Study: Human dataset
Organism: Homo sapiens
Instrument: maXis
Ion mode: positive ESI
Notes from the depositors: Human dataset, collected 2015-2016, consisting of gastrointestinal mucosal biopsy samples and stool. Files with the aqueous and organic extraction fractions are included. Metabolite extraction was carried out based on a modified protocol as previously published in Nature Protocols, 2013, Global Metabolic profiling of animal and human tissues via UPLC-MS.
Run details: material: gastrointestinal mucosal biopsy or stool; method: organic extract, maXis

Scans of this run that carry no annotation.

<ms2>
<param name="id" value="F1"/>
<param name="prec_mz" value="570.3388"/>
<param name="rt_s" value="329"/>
<mz>313.273 184.073 314.276 104.106 312.120 155.009 239.235 124.999 185.075 393.239 256.093 299.112 173.021 222.086 98.984 186.078 166.061 239.094 238.083 261.033 282.109 401.285 340.152 412.204 163.067 210.084 410.198 125.097 171.103 456.231</mz>
<ab>100.00 62.79 13.82 9.89 9.88 8.56 5.83 4.78 4.76 4.74 4.38 4.28 3.96 3.88 3.52 3.20 3.12 3.03 2.65 2.57 2.53 2.41 2.21 2.19 2.17 2.17 2.15 2.09 2.07 2.07</ab>
</ms2>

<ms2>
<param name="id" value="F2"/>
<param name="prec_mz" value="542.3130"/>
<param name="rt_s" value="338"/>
<mz>483.240 104.104 484.243 146.979 184.069 337.268 542.313 485.247 338.272 502.320 105.107 240.096 473.187 319.190 162.942 439.214 539.805</mz>
<ab>100.00 31.84 29.74 21.92 15.42 14.26 12.51 4.90 4.33 4.14 3.12 2.59 2.57 2.52 2.29 2.19 2.13</ab>
</ms2>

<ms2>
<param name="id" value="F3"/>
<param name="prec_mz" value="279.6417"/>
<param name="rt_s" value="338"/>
<mz>184.069 136.929 162.943 104.104 112.988 118.917 124.998 180.954 154.937 192.954 210.962 198.963 135.921 166.058 240.095 163.013 185.071 149.020 216.976 228.974 240.030 110.974 130.997 186.072 166.938 130.022 181.021 258.035 167.062 109.097 167.039 139.029 244.025 217.024 104.996 241.094</mz>
<ab>100.00 58.98 58.94 53.17 51.07 38.11 31.42 30.27 30.20 28.20 22.55 21.01 19.06 16.98 15.04 13.96 12.08 11.94 11.54 11.54 11.21 10.94 10.33 9.73 9.39 9.33 8.79 7.99 7.72 7.65 6.98 6.65 6.58 6.38 6.04 5.84</ab>
</ms2>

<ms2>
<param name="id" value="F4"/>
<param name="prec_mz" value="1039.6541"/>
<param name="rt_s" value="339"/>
<mz>520.331 521.334 184.070 104.105 1039.654 502.321 522.336</mz>
<ab>100.00 24.84 21.14 11.54 10.46 4.39 4.04</ab>
</ms2>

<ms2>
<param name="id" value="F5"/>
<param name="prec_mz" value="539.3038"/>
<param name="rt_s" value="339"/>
<mz>483.240 104.105 146.979 337.269 484.244 184.070 502.319 473.189 337.199 319.187 240.096 163.011 503.322 338.268 539.298 455.184 162.942 509.764 499.204 439.214 359.250 180.955 192.953</mz>
<ab>100.00 37.92 17.52 14.43 11.29 9.61 8.50 6.50 5.70 4.92 3.80 3.42 3.32 3.27 2.98 2.76 2.37 2.17 2.13 2.11 2.02 2.01 2.01</ab>
</ms2>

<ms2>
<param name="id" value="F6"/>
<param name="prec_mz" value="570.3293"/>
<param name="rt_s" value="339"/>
<mz>184.070 104.105 313.265 299.107 226.079 93.936 312.121 95.082 368.174 386.103 387.282 155.014 129.048 109.099 223.089 263.153 380.038 192.949 251.048 279.768 185.075 171.102 238.078 395.764 124.996 410.277 413.161 559.136 266.884 313.114 314.272 508.251 256.085 282.101 369.181 415.179</mz>
<ab>100.00 19.43 13.44 10.90 9.81 7.54 7.18 6.99 6.99 6.90 6.81 6.36 6.18 6.09 5.91 5.91 5.91 5.81 5.63 5.63 5.45 5.36 5.36 5.36 5.27 5.18 5.18 5.18 5.09 5.09 5.09 5.00 4.90 4.90 4.81 4.81</ab>
</ms2>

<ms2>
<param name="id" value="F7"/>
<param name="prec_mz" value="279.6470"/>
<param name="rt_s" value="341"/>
<mz>184.073 162.947 125.001 198.967 112.989 149.022 104.105 118.920 136.930 180.956 192.957 166.063 154.940 107.084 91.055 135.923 152.999 210.961 228.977 130.035 181.050 97.964 105.072 98.985 112.028 116.945 212.999 140.900 167.067 186.074 208.926 138.983 175.016 239.093 131.003 177.982</mz>
<ab>100.00 44.09 34.45 34.20 31.35 27.17 26.78 25.22 24.96 24.18 22.36 19.25 17.42 13.92 13.00 12.74 12.35 11.57 10.79 10.27 10.27 9.88 9.63 9.49 9.49 9.49 9.49 9.36 9.23 9.23 9.23 9.10 9.10 8.97 8.84 8.84</ab>
</ms2>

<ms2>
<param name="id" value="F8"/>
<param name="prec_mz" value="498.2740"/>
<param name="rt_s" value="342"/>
<mz>184.070 313.268 314.271 155.007 185.072 326.262 173.017 124.997 98.982 239.232 393.231 106.047 257.240</mz>
<ab>100.00 76.12 14.22 11.92 8.93 8.45 7.58 6.67 5.30 5.10 3.38 2.67 2.55</ab>
</ms2>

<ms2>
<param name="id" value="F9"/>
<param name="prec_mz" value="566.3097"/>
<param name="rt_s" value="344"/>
<mz>184.069 104.104 507.238 185.071 124.996 550.314 258.105 146.979 166.059</mz>
<ab>100.00 20.84 11.23 6.95 5.76 4.44 4.22 3.70 2.34</ab>
</ms2>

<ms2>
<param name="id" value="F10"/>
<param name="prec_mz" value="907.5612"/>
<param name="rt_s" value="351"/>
<mz>313.268 454.285 436.273 455.287 314.270 393.230 437.276 282.272 216.058 456.289</mz>
<ab>100.00 83.50 23.80 18.31 16.55 8.15 5.84 4.73 4.12 2.73</ab>
</ms2>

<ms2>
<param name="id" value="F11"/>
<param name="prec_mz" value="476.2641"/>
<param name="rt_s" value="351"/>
<mz>433.223 313.266 434.225 415.213 194.998 449.186 120.963 314.270 136.927 308.939 476.264 192.954 290.925 431.175 353.257 210.965 435.226 228.973 450.194 234.902 416.218 467.196 393.164 176.986 154.937 364.967 257.240 439.178 346.953 313.200 145.993 382.973 179.970 239.234 184.069</mz>
<ab>100.00 47.07 24.16 19.98 15.28 14.73 11.10 10.02 9.42 9.09 9.05 6.77 6.73 6.09 5.68 5.62 5.56 4.50 4.37 4.30 4.24 4.21 3.04 2.72 2.67 2.58 2.47 2.46 2.41 2.29 2.25 2.23 2.13 2.08 2.07</ab>
</ms2>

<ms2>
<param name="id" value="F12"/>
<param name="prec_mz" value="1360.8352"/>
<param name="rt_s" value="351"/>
<mz>454.283 455.286 313.267 436.272 314.270 456.288 437.276 393.231 907.561</mz>
<ab>100.00 24.26 23.80 18.49 4.82 4.30 3.92 3.05 2.91</ab>
</ms2>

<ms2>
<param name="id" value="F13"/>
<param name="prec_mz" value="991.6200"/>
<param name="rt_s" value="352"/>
<mz>496.315 497.317 184.063 991.620 104.101 478.303 498.320</mz>
<ab>100.00 25.42 19.07 12.72 8.80 4.21 3.70</ab>
</ms2>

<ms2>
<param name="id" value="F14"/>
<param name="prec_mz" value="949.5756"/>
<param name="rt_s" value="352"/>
<mz>496.315 497.317 184.063 104.101 478.303 498.319</mz>
<ab>100.00 23.16 18.15 9.04 4.00 3.72</ab>
</ms2>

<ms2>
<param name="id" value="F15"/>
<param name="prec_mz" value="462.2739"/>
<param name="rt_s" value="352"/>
<mz>290.269 308.277 462.276 291.273 309.277 444.261 388.241 95.080 98.980 189.153 121.093 161.121 155.002 109.095 180.166 198.044 112.107 123.100 113.089 233.217 133.096 111.096 122.093 178.154 151.133 176.142 179.154 227.018 208.191 113.036 147.108 199.028 445.265 124.004 162.124 273.316</mz>
<ab>100.00 48.85 28.27 26.78 20.76 19.52 18.46 14.23 12.49 8.64 6.96 6.71 6.59 6.40 6.40 6.03 5.41 5.22 4.79 4.72 4.66 4.60 4.60 4.47 4.35 4.35 4.10 4.10 4.04 3.98 3.98 3.98 3.98 3.92 3.92 3.92</ab>
</ms2>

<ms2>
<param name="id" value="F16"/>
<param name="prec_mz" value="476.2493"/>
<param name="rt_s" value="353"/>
<mz>433.207 313.256 434.214 194.991 353.249 120.959 314.260 476.251 415.199 163.011 184.064 308.280 434.252 337.257 338.256 290.915 124.009 339.274 175.136 419.239 124.993 433.139 95.083 105.064 416.203 210.951 224.119 313.194 240.119 336.244 132.094 142.018 415.257 137.038 150.993 221.203</mz>
<ab>100.00 63.57 41.38 32.57 22.47 20.20 17.79 15.37 14.79 14.51 13.94 12.66 12.09 11.95 11.38 10.24 9.53 9.25 9.11 8.68 8.53 8.53 8.39 8.39 8.39 8.25 8.11 7.68 7.54 7.54 7.40 7.26 7.26 7.11 7.11 7.11</ab>
</ms2>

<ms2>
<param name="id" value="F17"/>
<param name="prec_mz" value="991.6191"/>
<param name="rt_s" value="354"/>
<mz>496.315 497.316 184.063 104.101 991.616 478.301 498.316 497.046 479.304 510.325 599.404 185.065 258.095 105.103 313.255</mz>
<ab>100.00 90.19 54.54 36.25 35.57 25.56 15.86 6.68 5.38 5.29 5.29 4.64 3.43 2.46 2.14</ab>
</ms2>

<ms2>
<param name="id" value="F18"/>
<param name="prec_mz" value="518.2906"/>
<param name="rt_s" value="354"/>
<mz>459.221 104.100 313.255 146.972 460.224 518.291 314.257 478.299 461.226 184.061 105.103 415.195</mz>
<ab>100.00 32.91 21.98 21.09 18.82 13.67 5.84 3.40 3.09 2.98 2.86 2.79</ab>
</ms2>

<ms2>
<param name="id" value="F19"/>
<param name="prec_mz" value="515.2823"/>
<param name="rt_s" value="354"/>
<mz>459.221 104.100 313.254 146.972 460.223 478.300 162.936 515.279 184.062 240.085 449.170 316.932 314.257 180.947 485.748 478.231 415.196 479.306</mz>
<ab>100.00 39.75 27.27 19.75 9.67 8.65 5.30 4.17 4.10 3.35 3.10 3.04 2.84 2.77 2.76 2.51 2.40 2.03</ab>
</ms2>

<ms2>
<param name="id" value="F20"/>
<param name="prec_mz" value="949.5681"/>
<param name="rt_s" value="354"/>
<mz>496.310 497.313 184.062 104.100 478.300 498.316</mz>
<ab>100.00 26.44 24.01 9.97 5.39 4.74</ab>
</ms2>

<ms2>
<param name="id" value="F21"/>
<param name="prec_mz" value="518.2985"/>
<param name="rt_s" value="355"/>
<mz>459.228 104.102 146.974 313.259 460.230 518.298 314.261 461.232 184.064 478.306 415.205 105.104 162.940</mz>
<ab>100.00 32.06 22.23 20.63 18.87 8.11 4.54 3.78 3.27 2.94 2.56 2.04 2.03</ab>
</ms2>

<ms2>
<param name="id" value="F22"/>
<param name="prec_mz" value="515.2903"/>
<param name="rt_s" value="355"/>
<mz>459.228 104.102 313.259 146.974 478.307 460.231 184.065 162.939 180.949 314.262 415.205 479.310 449.177 485.754 124.995 478.236 515.289 240.088 192.948</mz>
<ab>100.00 49.29 27.66 21.96 10.76 10.44 7.70 6.87 4.10 3.66 3.56 3.40 3.32 2.80 2.75 2.73 2.60 2.55 2.01</ab>
</ms2>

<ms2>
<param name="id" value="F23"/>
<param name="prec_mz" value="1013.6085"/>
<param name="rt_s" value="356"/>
<mz>518.298 104.102 459.227 519.302 1013.608 460.230 496.319 515.289 510.332 515.792 105.106 762.944 184.064 520.307 763.444 1011.103 497.321 478.310 1010.599</mz>
<ab>100.00 44.80 39.38 27.29 14.39 9.41 8.15 5.35 5.13 4.97 4.88 4.61 4.19 3.81 2.99 2.98 2.94 2.58 2.47</ab>
</ms2>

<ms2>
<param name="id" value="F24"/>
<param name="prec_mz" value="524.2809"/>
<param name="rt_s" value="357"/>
<mz>339.278 340.281 184.066 155.005 352.272 173.015 98.980 265.243 247.233 478.315 135.110 341.283 104.104 97.097 121.097 483.235 124.997 109.097 260.047 419.241 281.997 496.215 256.020 496.325 306.265 156.006 137.128 179.174 339.343 266.246 353.277 149.126 191.171 385.259</mz>
<ab>100.00 21.62 20.43 19.52 14.53 13.62 10.97 9.63 6.96 5.98 5.15 4.80 4.31 3.83 3.80 3.54 3.39 3.36 3.17 3.12 2.98 2.70 2.68 2.46 2.37 2.36 2.31 2.26 2.20 2.13 2.10 2.06 2.03 2.02</ab>
</ms2>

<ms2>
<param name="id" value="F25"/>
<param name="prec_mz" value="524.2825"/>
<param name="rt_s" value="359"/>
<mz>339.279 184.067 340.282 155.005 173.015 352.273 98.980 265.243 185.070 135.113 247.235 121.097 124.994 353.276 341.285 106.046 419.244 109.097</mz>
<ab>100.00 78.52 20.31 15.67 12.15 12.10 7.28 7.25 5.04 4.25 4.13 3.76 3.24 2.95 2.73 2.72 2.53 2.04</ab>
</ms2>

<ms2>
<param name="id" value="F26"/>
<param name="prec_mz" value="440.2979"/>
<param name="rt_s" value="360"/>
<mz>98.980 173.014 155.004 397.256 299.285 266.279 267.275 142.020 124.010 300.285 184.064 284.280 440.298 299.363 124.035 127.138 331.140 124.992 104.100 343.177 398.262 163.110 225.246 281.146 342.321 153.165 341.166 393.052 203.073 213.079 220.120 344.327 124.137 131.873 197.070 263.090</mz>
<ab>100.00 55.22 51.46 49.95 48.07 38.82 30.05 25.98 16.85 16.03 11.81 11.35 10.29 10.17 9.24 9.01 9.01 8.89 8.42 8.42 8.42 8.18 8.18 8.18 8.18 8.07 7.95 7.95 7.84 7.84 7.84 7.84 7.72 7.72 7.48 7.48</ab>
</ms2>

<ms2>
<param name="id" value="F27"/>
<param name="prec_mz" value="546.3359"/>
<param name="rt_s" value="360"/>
<mz>184.066 104.102 546.335 185.069 124.995 528.323 146.976 258.100 339.277</mz>
<ab>100.00 17.11 14.86 5.23 4.76 3.82 2.78 2.51 2.20</ab>
</ms2>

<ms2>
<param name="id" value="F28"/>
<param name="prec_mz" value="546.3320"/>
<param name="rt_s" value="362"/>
<mz>184.065 104.102 546.331 146.974 339.273 124.994 185.068 528.320 485.243 363.274</mz>
<ab>100.00 12.93 11.11 5.91 5.24 5.09 4.50 3.43 2.64 2.41</ab>
</ms2>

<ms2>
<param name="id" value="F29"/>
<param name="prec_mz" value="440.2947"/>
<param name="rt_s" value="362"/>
<mz>266.272 98.980 267.275 284.280 142.020 155.004 299.279 173.014 364.249 397.255 184.064 124.009 285.281 155.172 420.271 169.189 398.254 300.283 156.001 124.992 104.105 182.055 245.942 256.844 145.038 55.039 133.060 208.159 281.273 438.276 285.324 379.240 183.027 79.884 140.022 229.088</mz>
<ab>100.00 38.65 27.39 22.96 21.30 20.06 19.82 15.10 13.62 13.29 12.62 8.24 6.24 6.00 5.95 5.91 5.58 5.00 4.91 4.00 3.86 3.86 3.72 3.67 3.62 3.57 3.48 3.43 3.43 3.43 3.29 3.14 3.10 3.05 3.05 3.05</ab>
</ms2>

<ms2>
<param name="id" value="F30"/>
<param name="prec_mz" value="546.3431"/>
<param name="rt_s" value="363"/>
<mz>184.069 104.104 146.978 546.341 339.280 124.997 485.255 185.073 528.333 544.325 459.237 340.287 363.278 486.257</mz>
<ab>100.00 15.08 12.52 11.84 9.25 8.45 7.83 5.48 5.14 3.94 3.81 2.64 2.29 2.26</ab>
</ms2>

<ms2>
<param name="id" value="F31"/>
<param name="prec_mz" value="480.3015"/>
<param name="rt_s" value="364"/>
<mz>339.284 184.070 104.105 340.287 308.289 124.997 155.007 166.059 309.293 265.249 216.059 341.289 149.128 135.114 173.017 105.108 247.238</mz>
<ab>100.00 47.24 39.14 24.78 17.19 13.04 5.80 5.75 4.25 3.53 3.39 3.17 2.97 2.51 2.35 2.24 2.11</ab>
</ms2>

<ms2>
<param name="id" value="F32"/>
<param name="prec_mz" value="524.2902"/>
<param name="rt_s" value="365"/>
<mz>184.070 339.284 340.286 155.008 173.018 352.279 98.982 185.074 124.998 265.249 95.084 104.105 341.290 106.047 109.099 135.112 266.250 149.129 121.097 306.275 419.252 353.281 457.192</mz>
<ab>100.00 92.43 21.46 19.17 17.97 14.92 10.30 8.53 8.51 7.81 4.53 4.07 4.02 3.57 3.10 2.90 2.79 2.74 2.41 2.40 2.39 2.18 2.07</ab>
</ms2>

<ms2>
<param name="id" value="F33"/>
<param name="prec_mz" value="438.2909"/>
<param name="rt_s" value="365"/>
<mz>266.280 284.290 267.283 438.290 155.007 364.255 420.281 285.294</mz>
<ab>100.00 21.47 15.87 9.53 6.20 6.07 4.56 4.10</ab>
</ms2>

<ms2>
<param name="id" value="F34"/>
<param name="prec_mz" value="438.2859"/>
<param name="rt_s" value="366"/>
<mz>266.276 284.285 267.279 438.284 155.004 364.249 285.287 420.273</mz>
<ab>100.00 21.68 16.09 6.56 6.03 4.79 4.13 3.46</ab>
</ms2>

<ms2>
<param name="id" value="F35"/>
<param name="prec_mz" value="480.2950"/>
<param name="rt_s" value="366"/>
<mz>339.279 340.281 308.284 184.066 104.103 309.286 155.004 265.243 135.111 341.283 124.995 216.055</mz>
<ab>100.00 17.05 14.26 6.41 5.79 3.57 3.53 2.95 2.25 2.10 2.09 2.03</ab>
</ms2>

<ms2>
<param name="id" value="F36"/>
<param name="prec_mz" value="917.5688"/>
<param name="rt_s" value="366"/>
<mz>480.293 339.278 438.283 462.282 481.295 340.281 439.285 266.274 284.285 419.240 308.283 420.272 463.284 216.056 482.344 155.005 482.296 198.044 267.277 341.284 309.287</mz>
<ab>100.00 91.16 64.55 25.42 22.73 20.92 13.50 13.43 11.10 9.25 8.35 8.01 6.00 5.36 5.35 4.75 4.20 3.43 3.28 2.10 2.04</ab>
</ms2>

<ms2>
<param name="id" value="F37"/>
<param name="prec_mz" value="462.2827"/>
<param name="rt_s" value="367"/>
<mz>417.223 176.986 418.228 419.234 399.215 194.994 145.993 460.269 177.988 292.284 400.215 290.278 338.263 268.880 266.275 306.896 120.959 275.898 436.171 308.282 164.008 164.135 291.277 93.066 277.167 324.902 337.260 170.904 121.091 271.878 294.925 441.173 137.129 234.861 388.254 310.301</mz>
<ab>100.00 33.84 25.29 10.63 9.51 9.33 7.52 7.17 5.32 4.84 4.67 4.24 4.06 3.89 3.80 3.72 3.59 3.37 3.37 3.24 3.20 3.16 3.07 2.98 2.94 2.94 2.90 2.81 2.77 2.77 2.77 2.77 2.68 2.68 2.68 2.64</ab>
</ms2>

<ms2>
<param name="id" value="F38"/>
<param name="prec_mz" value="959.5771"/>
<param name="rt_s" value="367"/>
<mz>480.293 339.278 481.295 462.282 340.281 463.285 419.241 216.055 308.284 522.338 482.298 184.066 482.340 265.243 155.004</mz>
<ab>100.00 71.53 21.86 19.78 15.38 5.83 5.46 4.79 4.28 4.23 3.91 2.97 2.39 2.37 2.03</ab>
</ms2>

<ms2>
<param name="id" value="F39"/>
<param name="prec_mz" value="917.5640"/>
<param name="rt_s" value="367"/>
<mz>339.276 480.290 438.281 462.279 340.278 481.292 266.273 439.284 284.283 420.270 419.237 308.281 463.282 155.004 216.054 482.294 198.044 341.281 265.242 267.276</mz>
<ab>100.00 82.57 52.83 19.56 18.35 18.08 12.95 11.36 8.40 7.53 6.91 5.82 4.84 4.09 4.00 3.69 3.24 2.58 2.14 2.13</ab>
</ms2>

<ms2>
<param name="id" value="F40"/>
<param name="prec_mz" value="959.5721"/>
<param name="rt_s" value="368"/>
<mz>480.290 339.276 481.292 462.279 340.279 522.334 419.238 308.282 463.282 184.066 216.055 482.295 523.338 341.280 265.241</mz>
<ab>100.00 78.12 21.51 19.82 15.65 10.30 5.68 5.03 4.78 3.52 3.45 3.30 3.12 2.39 2.01</ab>
</ms2>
